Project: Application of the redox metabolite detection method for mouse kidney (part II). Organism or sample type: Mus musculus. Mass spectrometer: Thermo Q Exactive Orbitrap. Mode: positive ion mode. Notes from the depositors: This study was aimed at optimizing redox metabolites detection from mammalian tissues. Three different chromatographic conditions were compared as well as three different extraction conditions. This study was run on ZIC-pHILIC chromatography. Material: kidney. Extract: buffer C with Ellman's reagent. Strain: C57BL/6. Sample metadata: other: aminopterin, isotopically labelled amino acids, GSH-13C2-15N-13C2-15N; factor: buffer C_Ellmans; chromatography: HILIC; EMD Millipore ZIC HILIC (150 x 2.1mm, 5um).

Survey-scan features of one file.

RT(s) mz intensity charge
155 224.103 2.8e5 -
155 71.990 2.3e5 -
155 334.222 2.2e5 -
155 164.053 2.1e5 -
155 313.143 1.7e5 -
157 812.544 3.5e5 -
157 244.081 3.5e5 -
157 88.076 3.4e5 -
157 77.038 2.2e5 -
158 163.086 9.8e5 -
158 240.115 4.1e5 -
158 536.165 3.4e5 -
158 267.079 2.6e5 -
158 191.063 1.7e5 -
160 361.366 3.3e5 -
160 274.102 3.2e5 -
160 228.087 2.6e5 -
160 224.041 2.5e5 -
160 193.097 2.1e5 -
160 746.571 1.9e5 -
161 473.272 6.5e5 1
161 176.038 5.3e5 -
161 759.634 2.6e5 -
161 772.526 2.5e5 -
161 220.103 2.1e5 -
161 90.065 1.4e5 -
162 256.055 9.8e5 -
162 272.104 9.1e5 -
162 221.022 8.9e5 -
162 236.122 5.5e5 -
162 181.026 4.2e5 -
162 255.061 3.5e5 -
162 815.695 2.7e5 -
162 210.032 2.6e5 -
162 237.999 2.3e5 -
162 198.053 2.3e5 -
162 726.560 2.2e5 -
162 569.343 2.1e5 -
162 732.608 2.0e5 -
164 171.101 3.5e5 -
165 273.253 2.4e5 -
165 275.196 2.4e5 -
165 311.069 2.0e5 -
165 534.295 1.9e5 -
165 318.300 1.9e5 -
165 621.169 1.8e5 -
165 357.279 1.7e5 -
165 212.128 1.7e5 -
165 494.325 1.6e5 -
165 90.066 1.4e5 -
167 239.138 9.7e5 -
167 333.334 6.4e5 -
167 874.784 3.3e5 -
167 202.107 2.8e5 -
167 344.299 1.9e5 -
167 440.088 1.1e5 -
168 412.321 6.2e5 1
168 221.036 5.8e5 -
168 193.041 5.1e5 -
168 125.071 3.9e5 -
168 248.168 3.1e5 -
168 340.394 2.4e5 -
168 223.034 1.9e5 -
168 195.039 1.9e5 -
168 374.253 1.8e5 -
168 325.143 1.3e5 -
170 160.097 6.7e5 -
170 356.127 3.6e5 -
170 89.060 3.3e5 -
170 296.171 2.1e5 -
170 133.086 1.8e5 -
170 285.144 1.7e5 -
170 796.524 1.7e5 -
170 407.311 1.1e5 -
171 196.154 8.6e5 -
171 164.037 4.7e5 -
171 170.045 4.4e5 -
171 172.133 4.0e5 -
171 217.154 3.1e5 -
171 74.098 1.7e5 -
171 259.074 1.6e5 -
171 742.572 1.2e5 -
173 188.055 4.2e5 -
173 279.159 2.1e5 -
173 198.112 1.9e5 -
173 447.347 1.8e5 -
173 227.111 1.4e5 -
174 360.362 7.5e5 -
174 250.110 6.5e5 -
174 372.066 1.7e5 -
174 552.402 1.7e5 -
174 448.291 1.6e5 -
174 449.346 1.3e5 -
176 251.123 4.9e5 -
176 421.335 2.5e5 -
176 900.800 2.3e5 -
176 134.081 2.0e5 -
176 402.358 1.6e5 -
176 127.086 1.4e5 -
177 183.113 2.3e5 -
